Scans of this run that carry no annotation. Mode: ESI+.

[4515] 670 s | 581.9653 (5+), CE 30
strong (>30%): 221.138 229.651 243.152 251.664 265.164
medium (5-30%): 207.638 221.639 273.677 283.175 285.515 295.690 300.192 309.190 327.201

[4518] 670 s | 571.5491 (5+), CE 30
strong (>30%): 199.125 221.138 243.151 265.164
medium (5-30%): 199.626 221.640 229.652 243.653 251.665 273.678 283.175 309.190 327.201 353.215

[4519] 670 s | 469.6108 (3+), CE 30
strong (>30%): 110.036 133.086
medium (5-30%): 110.538 149.023 176.075 177.112 193.049 237.075 281.102 295.146 317.160 325.128 356.266 369.154

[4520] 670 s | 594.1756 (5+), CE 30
strong (>30%): 207.065 221.138 243.151 587.366 587.567 590.572 590.771
medium (5-30%): 207.638 229.652 251.664 273.677 587.167 590.971 591.173

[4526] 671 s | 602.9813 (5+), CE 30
strong (>30%): 221.138 229.652 243.151 251.664 596.172 596.373 599.377 599.577 599.778
medium (5-30%): 207.638 265.164 595.972 596.571 599.977

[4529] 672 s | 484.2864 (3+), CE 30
strong (>30%): 110.036 133.086
medium (5-30%): 102.067 110.538 149.023 176.075 177.112 193.049 237.075 273.133 281.102 295.146 325.128 369.154

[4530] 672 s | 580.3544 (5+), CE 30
strong (>30%): 199.125 221.138 243.151 575.607 575.857 576.107
medium (5-30%): 205.107 221.640 229.651 243.650 251.664 265.164 576.357 723.441

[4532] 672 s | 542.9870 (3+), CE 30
strong (>30%): 133.086 193.049 237.075
medium (5-30%): 149.023 177.112 194.053 199.125 221.138 238.079 251.664 281.102 678.918 687.432 687.933

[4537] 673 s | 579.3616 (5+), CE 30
strong (>30%): 199.125 221.138 243.151 575.606 575.857
medium (5-30%): 205.107 229.652 243.650 251.665 265.165 283.175 679.416 723.443 767.469

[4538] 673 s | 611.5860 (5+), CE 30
strong (>30%): 221.138 243.151 251.665 604.778 604.976 605.176 608.182 608.382 608.584
medium (5-30%): 229.652 265.164 317.705 605.377 608.783

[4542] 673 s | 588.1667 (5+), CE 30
strong (>30%): 221.138 243.152 265.164
medium (5-30%): 219.122 221.640 229.652 251.663 273.677 283.175 309.190 327.202 464.216 584.763 584.957

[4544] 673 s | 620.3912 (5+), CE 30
strong (>30%): 221.138 243.151 613.783 616.987 617.188 617.387
medium (5-30%): 229.651 251.664 265.164 273.677 283.175 613.582 613.983 617.588

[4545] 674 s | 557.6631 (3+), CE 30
strong (>30%): 133.086 149.023 193.049 237.076
medium (5-30%): 177.112 194.053 199.125 221.138 238.079 281.102 700.932 709.445 709.946 731.458

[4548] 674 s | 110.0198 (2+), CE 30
strong (>30%): 55.510 58.873 74.538 188.243 205.903

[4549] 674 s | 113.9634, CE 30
strong (>30%): 68.201 97.424
medium (5-30%): 77.280 83.386 102.826

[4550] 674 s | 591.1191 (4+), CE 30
strong (>30%): 177.112 199.125 221.138 343.165
medium (5-30%): 175.096 205.107 221.638 243.151 243.650 251.664 265.662 586.613 586.863 723.444

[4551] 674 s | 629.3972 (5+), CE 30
strong (>30%): 221.138 229.652 243.151 251.664 622.588 622.789 625.793 625.993 626.193
medium (5-30%): 265.164 273.677 283.175 626.395 629.397

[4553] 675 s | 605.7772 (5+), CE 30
strong (>30%): 221.138 243.151
medium (5-30%): 221.640 229.652 251.664 265.164 273.677 283.175 303.170 327.200 598.973 602.174 602.372 602.573

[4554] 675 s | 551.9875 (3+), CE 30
strong (>30%): 133.086 193.049 237.076
medium (5-30%): 124.081 149.023 177.112 194.053 199.125 221.138 238.079 243.151 281.102
weak (<5%): 251.665 709.442

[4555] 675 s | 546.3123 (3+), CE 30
strong (>30%): 133.086 193.049 237.076
medium (5-30%): 124.080 149.023 155.099 177.112 199.125 221.138 238.079 243.152 281.102
weak (<5%): 117.091 194.052

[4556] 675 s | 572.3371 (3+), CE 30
strong (>30%): 133.086 149.023 177.112 193.049 237.076
medium (5-30%): 124.080 131.070 194.053 199.125 221.138 238.079 281.102 731.457 731.960

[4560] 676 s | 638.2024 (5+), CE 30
strong (>30%): 221.138 243.151 631.394 634.799 634.997 638.203
medium (5-30%): 229.652 251.664 265.165 283.175 631.197 631.593 634.598 635.201

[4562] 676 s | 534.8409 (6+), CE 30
strong (>30%): 221.138 243.151
medium (5-30%): 221.640 229.652 237.075 243.653 251.665 265.164 273.677 283.175 309.191 327.201 353.217 371.227

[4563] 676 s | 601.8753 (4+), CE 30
strong (>30%): 177.112 193.049 221.138
medium (5-30%): 175.097 199.125 229.651 243.151 243.650 251.665 265.164 265.663 287.675 597.617 597.870

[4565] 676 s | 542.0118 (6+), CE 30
strong (>30%): 237.076 243.151
medium (5-30%): 229.652 251.664 265.164 270.839 273.678 281.102 283.175 325.128 327.201 353.216 460.191 481.607

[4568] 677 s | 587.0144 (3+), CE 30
strong (>30%): 133.086 193.049 237.076
medium (5-30%): 124.081 149.023 177.112 194.053 199.125 221.138 238.079 251.664 281.102 753.472 753.973

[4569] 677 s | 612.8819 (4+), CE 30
strong (>30%): 177.112 199.125 221.138
medium (5-30%): 205.107 229.652 243.151 243.649 251.664 265.164 265.662 608.627 608.877 609.128 612.881

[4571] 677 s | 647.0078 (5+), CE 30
strong (>30%): 229.651 243.151 251.665 265.165 283.174 327.201 640.196 643.406 643.604 643.804
medium (5-30%): 221.640 273.678 309.190 640.400

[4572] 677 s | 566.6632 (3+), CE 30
strong (>30%): 133.086 149.023 177.112 193.049 237.076
medium (5-30%): 124.080 131.070 155.099 199.125 221.138 238.079 243.151 281.102 325.128

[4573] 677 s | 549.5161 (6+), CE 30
strong (>30%): 229.652 243.151 251.665 265.164 270.840 273.677 283.174 285.516 295.690 309.191 317.703 327.201 371.225 531.389

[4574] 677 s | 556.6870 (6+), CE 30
strong (>30%): 237.075 243.151 251.664
medium (5-30%): 229.651 238.079 265.164 273.678 281.101 283.175 295.691 309.190 327.201 353.216 635.386

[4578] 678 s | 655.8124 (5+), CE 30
strong (>30%): 229.651 243.151 243.653 251.664 265.165 283.174 309.191 327.201 353.216 652.208 652.408 652.610 652.814 655.819

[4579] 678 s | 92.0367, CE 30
strong (>30%): 52.019 89.002
medium (5-30%): 59.931

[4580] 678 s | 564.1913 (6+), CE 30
strong (>30%): 237.076 243.151 251.664 265.164 273.678 283.175 295.690 309.190 320.542 327.202 339.717 353.217 558.517 635.390

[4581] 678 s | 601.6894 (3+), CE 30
strong (>30%): 133.086 193.049 237.075
medium (5-30%): 149.023 177.112 194.053 199.125 221.138 238.079 281.102 325.128 775.484 775.985
weak (<5%): 243.151

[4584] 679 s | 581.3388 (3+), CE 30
strong (>30%): 133.086 177.112 193.049 237.076
medium (5-30%): 124.080 146.093 149.023 155.099 199.125 221.138 238.079 243.152 281.102 325.128

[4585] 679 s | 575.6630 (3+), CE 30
strong (>30%): 133.086 177.112 193.049 237.076
medium (5-30%): 124.081 131.070 146.094 149.023 155.099 199.125 221.138 243.152 265.164 281.102

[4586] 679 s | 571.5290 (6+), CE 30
strong (>30%): 237.076 243.151 265.165 357.279
medium (5-30%): 238.079 251.665 273.678 281.102 283.174 285.516 309.192 327.201 565.856 566.022

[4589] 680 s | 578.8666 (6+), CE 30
strong (>30%): 243.151 251.665 265.164 270.840 273.678 283.175 309.191 327.201 339.717 353.216 573.193
medium (5-30%): 291.190 300.525 652.411

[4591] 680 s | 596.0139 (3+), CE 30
strong (>30%): 133.086 177.112 193.049 237.076
medium (5-30%): 124.081 149.023 155.099 199.125 221.138 229.652 238.079 243.151 281.102 325.128

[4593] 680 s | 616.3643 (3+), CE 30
strong (>30%): 133.086 193.049 237.076
medium (5-30%): 149.023 177.112 199.125 221.138 238.079 281.102 325.128 610.690 616.366 797.497 797.999

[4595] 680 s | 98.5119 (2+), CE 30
strong (>30%): 68.208 79.054 81.070
medium (5-30%): 52.287 55.055 56.050 57.935 70.065 72.938 88.581 97.009 113.160 113.963 131.974

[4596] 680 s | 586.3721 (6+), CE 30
strong (>30%): 243.151 251.665 265.164 281.102 283.174 309.189 325.128 327.201 353.216 531.309 545.985 580.530 580.700 753.470

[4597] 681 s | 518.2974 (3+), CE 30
strong (>30%): 110.036 133.086 177.112 193.049 237.075
medium (5-30%): 110.538 124.081 146.093 149.023 176.075 199.125 221.138 281.102 325.128

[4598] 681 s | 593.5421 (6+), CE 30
strong (>30%): 251.664 265.164 273.678 283.175 285.514 295.690 300.190 309.191 327.202 353.217 371.227 587.869 588.034 590.872

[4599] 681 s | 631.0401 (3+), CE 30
strong (>30%): 133.086 193.049 237.075
medium (5-30%): 149.023 177.112 194.053 221.138 238.079 281.102 325.128 625.364 631.041 819.510 820.011

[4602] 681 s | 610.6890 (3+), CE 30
strong (>30%): 133.086 177.112 193.049 237.076
medium (5-30%): 131.070 146.093 149.023 155.099 199.125 221.138 238.079 243.151 281.102 325.128

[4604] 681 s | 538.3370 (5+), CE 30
strong (>30%): 337.252 484.305 502.316 520.327
medium (5-30%): 209.132 213.163 221.138 227.143 230.102 319.242 485.309 503.319 538.337
weak (<5%): 338.256

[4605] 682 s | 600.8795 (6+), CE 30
strong (>30%): 251.665 265.165 273.677 281.102 283.175 295.691 300.190 309.191 325.128 327.201 353.216 545.984 595.209 595.371

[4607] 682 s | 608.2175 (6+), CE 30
strong (>30%): 251.665 265.164 273.678 283.174 285.515 303.171 309.191 319.164 327.202 353.217 468.249 591.364 605.381 679.411

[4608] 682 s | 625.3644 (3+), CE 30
strong (>30%): 133.086 177.112 193.049 237.076
medium (5-30%): 146.094 149.023 155.099 199.125 221.138 229.651 238.079 243.151 281.102 325.128

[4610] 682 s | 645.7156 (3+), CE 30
strong (>30%): 133.086 193.049 237.076
medium (5-30%): 149.023 177.112 199.125 221.138 229.651 238.079 281.102 640.042 645.717 841.523 842.025

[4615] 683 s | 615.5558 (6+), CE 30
strong (>30%): 265.164 270.840 273.677 281.102 283.174 309.191 325.128 327.201 545.986 560.661 610.690 612.720 613.054 797.492

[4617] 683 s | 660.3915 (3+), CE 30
strong (>30%): 193.049 237.075
medium (5-30%): 149.023 177.112 194.053 199.125 221.138 238.079 281.102 325.128 655.050 660.393 863.536 864.039

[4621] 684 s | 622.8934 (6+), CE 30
strong (>30%): 265.165 273.677 281.103 283.174 309.191 327.201 353.217 371.228 397.241 468.214 617.222 620.056 620.227 740.460

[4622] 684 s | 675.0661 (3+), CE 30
strong (>30%): 193.049 237.076
medium (5-30%): 149.023 177.112 199.125 221.138 229.652 238.079 281.102 325.128 669.391 675.067 885.550 886.052

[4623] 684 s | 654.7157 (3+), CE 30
strong (>30%): 177.112 193.049 237.076
medium (5-30%): 146.094 149.023 155.099 199.125 221.138 238.079 243.151 251.664 281.102 283.175 325.128

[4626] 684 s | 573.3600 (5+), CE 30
strong (>30%): 199.125 221.138 243.151
medium (5-30%): 221.639 229.652 237.076 251.665 265.164 273.678 283.175 309.191 327.202 679.416 723.441

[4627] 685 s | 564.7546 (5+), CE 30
strong (>30%): 199.125 221.138 243.151
medium (5-30%): 199.626 221.640 229.652 237.076 251.665 265.165 270.840 281.101 283.175 327.201 371.227

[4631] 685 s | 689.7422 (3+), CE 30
strong (>30%): 193.049 237.076
medium (5-30%): 149.023 177.112 199.125 221.138 238.079 281.102 325.128 684.068 684.401 689.743 907.563 908.064

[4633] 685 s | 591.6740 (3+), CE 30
strong (>30%): 133.086 177.112
medium (5-30%): 124.081 131.070 146.094 149.023 180.102 193.049 199.125 221.138 237.076 281.102 303.170 325.128

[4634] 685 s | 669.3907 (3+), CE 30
strong (>30%): 177.112 193.049 221.138 237.076
medium (5-30%): 149.023 155.099 199.125 229.652 238.079 243.151 251.665 281.102 283.175 325.128

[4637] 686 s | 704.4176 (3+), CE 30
strong (>30%): 193.049 237.076
medium (5-30%): 149.023 177.112 199.125 221.138 238.079 281.102 325.128 698.742 699.077 704.420 929.576 930.078

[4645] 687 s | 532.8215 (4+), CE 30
strong (>30%): 149.023 177.112 193.049 237.076
medium (5-30%): 155.099 176.075 194.052 199.125 221.138 229.652 238.078 281.102 325.128 369.154

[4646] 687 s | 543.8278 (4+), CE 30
strong (>30%): 177.112 193.049 237.076
medium (5-30%): 155.099 194.052 199.125 221.138 238.079 243.151 281.102 325.127 719.092 719.427 719.762

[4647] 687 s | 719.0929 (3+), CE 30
strong (>30%): 193.049 237.075
medium (5-30%): 149.023 177.112 199.125 221.138 238.079 281.102 325.128 713.418 713.753 719.092 951.589 952.086

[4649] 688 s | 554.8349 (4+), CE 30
strong (>30%): 177.112 193.049 237.076
medium (5-30%): 155.099 194.053 199.125 221.138 229.652 238.079 243.152 281.102 325.128 369.154 734.103

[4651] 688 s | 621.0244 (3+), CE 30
strong (>30%): 133.086 177.112
medium (5-30%): 131.070 146.094 149.023 155.099 176.076 193.049 199.125 221.138 237.076 281.102 325.128 369.155

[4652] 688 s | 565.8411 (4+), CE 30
strong (>30%): 177.112 193.049 237.076
medium (5-30%): 194.053 199.125 221.138 229.651 238.079 243.151 251.664 281.102 748.446 748.780 749.113

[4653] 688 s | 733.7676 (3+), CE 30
strong (>30%): 193.049 237.076 733.769
medium (5-30%): 177.112 199.125 221.138 238.079 281.102 325.128 369.155 728.092 728.428 973.603 974.101

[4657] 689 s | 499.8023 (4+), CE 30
strong (>30%): 149.023 176.075 177.112 193.049 199.125 221.138 237.075 281.102 325.128 369.154
medium (5-30%): 198.089 243.152 317.160 413.181

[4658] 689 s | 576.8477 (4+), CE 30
strong (>30%): 177.112 193.049 237.076
medium (5-30%): 194.053 199.125 221.138 238.079 243.151 265.164 281.102 325.128 369.155 763.118 763.454

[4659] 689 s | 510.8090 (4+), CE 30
strong (>30%): 149.023 176.075 177.112 193.049 221.138 237.076 281.102 325.128 369.154 456.311
medium (5-30%): 198.088 199.125 309.097 413.179

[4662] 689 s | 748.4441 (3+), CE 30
strong (>30%): 193.049 237.076 281.102 748.445
medium (5-30%): 177.112 199.125 221.138 238.079 325.128 369.154 742.767 743.101 743.440 996.110

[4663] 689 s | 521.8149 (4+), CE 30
strong (>30%): 149.023 176.075 177.112 193.049 198.088 221.138 237.075 281.102 325.128 369.154
medium (5-30%): 155.099 199.125 243.151 413.181

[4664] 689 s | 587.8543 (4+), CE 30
strong (>30%): 177.112 193.049 237.076
medium (5-30%): 194.053 199.125 221.138 229.652 238.079 243.151 251.664 281.102 325.128 369.154 778.130

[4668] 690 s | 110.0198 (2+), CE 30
strong (>30%): 63.694 78.028 86.454 103.716 199.101

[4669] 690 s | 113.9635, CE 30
strong (>30%): 54.083 58.922 87.944 96.041

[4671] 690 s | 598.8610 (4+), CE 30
strong (>30%): 177.112 193.049 237.075
medium (5-30%): 176.075 194.053 199.125 221.138 229.651 238.079 243.151 281.102 325.128 369.154 792.803

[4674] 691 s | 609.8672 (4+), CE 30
strong (>30%): 177.112 193.049 237.075
medium (5-30%): 194.052 199.125 221.138 229.651 238.079 243.151 281.102 325.128 369.154 605.611 605.862

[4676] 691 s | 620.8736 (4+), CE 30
strong (>30%): 177.112 193.049 237.076
medium (5-30%): 176.075 199.125 221.138 229.651 238.079 243.151 281.102 325.128 369.154 616.619 616.869

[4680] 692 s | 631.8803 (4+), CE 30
strong (>30%): 177.112 193.049 237.075
medium (5-30%): 194.053 199.125 221.138 238.079 243.151 281.102 325.128 369.154 627.625 627.875 628.124

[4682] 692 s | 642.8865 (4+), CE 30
strong (>30%): 177.112 193.049 237.075
medium (5-30%): 194.053 199.125 221.138 238.079 243.151 281.102 325.128 369.154 638.632 638.881 639.133

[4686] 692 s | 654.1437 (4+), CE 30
strong (>30%): 193.049 237.076
medium (5-30%): 194.053 199.125 221.138 238.079 243.151 281.102 325.128 369.154 649.638 649.888 650.137 654.145

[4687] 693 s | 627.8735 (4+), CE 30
strong (>30%): 177.112 193.049 221.138 237.076 281.102
medium (5-30%): 176.075 199.125 229.651 238.079 243.151 265.165 283.174 325.128 369.154

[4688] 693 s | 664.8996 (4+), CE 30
strong (>30%): 193.049 237.075
medium (5-30%): 194.053 199.125 221.138 238.079 243.151 281.102 325.128 369.154 660.645 660.895 661.145 664.903

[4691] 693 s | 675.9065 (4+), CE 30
strong (>30%): 193.049 237.076
medium (5-30%): 194.053 199.125 221.138 238.079 281.102 325.128 369.155 671.652 671.902 672.150 672.401 675.908

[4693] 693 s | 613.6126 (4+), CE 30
strong (>30%): 177.112 193.049 221.138 237.076 281.102 325.128
medium (5-30%): 175.096 176.075 194.053 198.088 199.125 243.151 369.154 413.179

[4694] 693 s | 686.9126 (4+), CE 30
strong (>30%): 193.049 237.076
medium (5-30%): 194.053 199.125 221.138 238.079 281.102 325.128 369.154 682.658 682.908 683.158 686.915 831.184

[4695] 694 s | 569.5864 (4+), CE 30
strong (>30%): 177.112 193.049 221.138 237.076 281.102 325.128
medium (5-30%): 176.075 194.053 198.088 199.125 243.152 283.175 369.154 413.180

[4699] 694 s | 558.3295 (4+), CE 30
strong (>30%): 177.112 193.049 221.138 237.076 281.102
medium (5-30%): 155.099 176.075 194.052 199.125 238.079 243.152 283.175 325.128 369.154

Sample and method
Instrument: Thermo Scientific Q Exactive Plus
Repository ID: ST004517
